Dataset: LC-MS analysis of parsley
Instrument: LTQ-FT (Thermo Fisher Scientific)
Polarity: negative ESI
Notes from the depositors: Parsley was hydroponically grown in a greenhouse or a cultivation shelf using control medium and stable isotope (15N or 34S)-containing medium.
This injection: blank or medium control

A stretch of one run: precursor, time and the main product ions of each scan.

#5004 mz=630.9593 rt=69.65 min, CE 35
614.6212 414
610.9809 157
594.9827 864
592.5710 293
587.4604 358
585.1785 177
584.0968 97
571.3690 178
556.3475 552
539.9122 199
527.3163 260
519.1736 325
493.8881 166
491.3105 342
489.0287 577
485.4379 554
451.2974 358
431.2601 190
395.7317 86
389.0616 154
380.8465 999
351.0298 131
331.2458 907
318.9365 120
281.0933 363
224.9201 401
219.1314 259

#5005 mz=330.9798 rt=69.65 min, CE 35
313.3231 999
310.9271 59
295.1708 36
290.8625 26
286.3393 50
285.0825 91
273.1507 21
269.2432 60
214.2446 31
184.9752 21

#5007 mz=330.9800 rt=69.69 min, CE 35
314.1330 27
313.3482 999
311.1709 102
294.2209 26
291.1174 38
288.1775 20
287.2116 42
286.1611 22
284.9417 79
270.9589 83
269.0945 22
243.0544 22
234.9565 23
213.0134 67

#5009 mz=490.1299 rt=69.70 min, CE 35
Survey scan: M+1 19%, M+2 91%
484.2199 25
473.3542 22
454.1216 999
452.0603 34
446.4936 33
444.2207 106
443.3432 42
403.2990 22
390.8810 21
344.0825 35

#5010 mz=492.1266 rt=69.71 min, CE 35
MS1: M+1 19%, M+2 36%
474.0536 169
456.2707 999
455.4608 94
454.3061 487
452.1107 26
449.2901 37
448.3059 43
446.3745 397
445.4025 719
418.3796 29
408.3610 50
343.1690 135
305.2621 31

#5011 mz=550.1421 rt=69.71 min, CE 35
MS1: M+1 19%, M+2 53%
532.6332 143
531.7571 557
517.2584 56
514.2298 462
505.5301 189
504.4207 174
503.1882 243
493.1453 37
490.0739 59
488.6522 163
477.6936 34
476.2691 37
455.4094 79
454.3213 999
452.5444 119
435.1769 94
423.5149 30
419.2193 40
389.9990 50
375.8964 56
319.9250 81
306.2816 59
257.0104 46
221.8149 62
219.7834 885
201.8871 191
165.0220 97

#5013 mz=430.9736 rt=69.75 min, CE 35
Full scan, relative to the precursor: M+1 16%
427.4698 118
413.3458 957
412.2511 942
410.2710 215
403.4289 198
402.2497 61
394.1861 279
390.8270 138
387.2548 487
386.2589 278
385.0106 571
384.2295 701
371.2254 80
370.3466 228
355.3799 69
345.3477 162
344.4264 99
341.2046 118
331.0562 70
324.9064 70
322.2727 89
319.2534 65
289.1606 245
288.3166 238
283.2007 146
281.0141 999
271.2279 89
259.2700 61
242.8951 113
232.0267 70
231.0137 80
200.9012 80
187.1217 136
168.8909 678
159.0918 87
142.0694 139

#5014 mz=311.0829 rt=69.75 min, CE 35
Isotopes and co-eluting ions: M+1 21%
296.0029 25
293.2460 999
290.9798 23
269.1858 39
267.9587 43
267.0715 216
265.9184 32
264.9854 97
264.1997 20
263.1649 57
254.9659 49
254.1165 22
253.2166 35
249.1873 58
247.2435 96
235.1786 30
225.1687 41
223.2155 36
212.0564 22
198.0416 30
197.2011 122
195.1206 26
183.9720 138
183.0158 512
171.1197 84
170.0303 97
157.0998 96
119.0901 25

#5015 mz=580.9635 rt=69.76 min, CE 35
563.8607 395
562.6454 999
560.8306 454
545.2274 494
544.3704 159
542.4997 175
537.4141 155
536.8120 201
534.9209 501
533.9861 280
533.2278 154
517.3417 205
501.4150 120
495.1020 90
485.1823 112
484.2074 507
477.2683 136
476.0482 112
468.9742 144
460.7454 399
457.3657 275
454.9503 314
451.3786 96
430.9001 290
409.4302 224
408.1032 112
395.1351 143
394.1765 252
381.1375 435
337.0352 174
334.1199 120
330.6923 136
323.3248 82
281.0597 717
269.1293 134
193.0598 97

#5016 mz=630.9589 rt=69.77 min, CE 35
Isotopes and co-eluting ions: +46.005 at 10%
622.5330 446
613.4278 971
611.2156 397
607.7057 536
593.4446 239
590.9490 347
587.1401 407
586.4944 158
585.4386 104
584.7518 999
567.3176 104
562.8981 95
551.1301 158
545.1215 104
535.0832 104
533.0349 428
529.2907 68
526.9322 266
507.3146 494
494.8779 203
483.4362 194
471.2610 132
436.5213 95
431.1442 396
421.5147 158
419.2772 86
381.2108 140
336.0607 257
331.2480 847
318.7489 267
281.1564 417
268.8644 237
219.0094 223

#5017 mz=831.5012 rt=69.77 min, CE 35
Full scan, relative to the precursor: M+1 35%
821.7892 376
812.3106 159
795.3099 115
793.3904 434
785.3052 910
784.3438 158
771.1102 159
766.9459 82
759.7512 402
752.3671 354
747.5191 148
666.9960 148
627.2875 83
626.6297 244
621.9725 333
580.9924 678
575.3290 224
553.2968 446
481.1281 137
431.3534 999
427.6671 213
391.3453 358
381.2028 180
296.9490 485
277.3171 238
269.0746 540
255.2646 909

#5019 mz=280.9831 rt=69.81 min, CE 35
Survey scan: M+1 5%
265.1434 946
263.9050 73
262.9688 999
252.2888 26
251.1709 57
237.1248 798
234.9656 64
222.0723 29
221.1114 45
207.2112 24
194.1973 29
185.0752 39
184.1708 71
179.0942 22
178.0509 21
164.8523 24
147.1212 32
96.9448 48
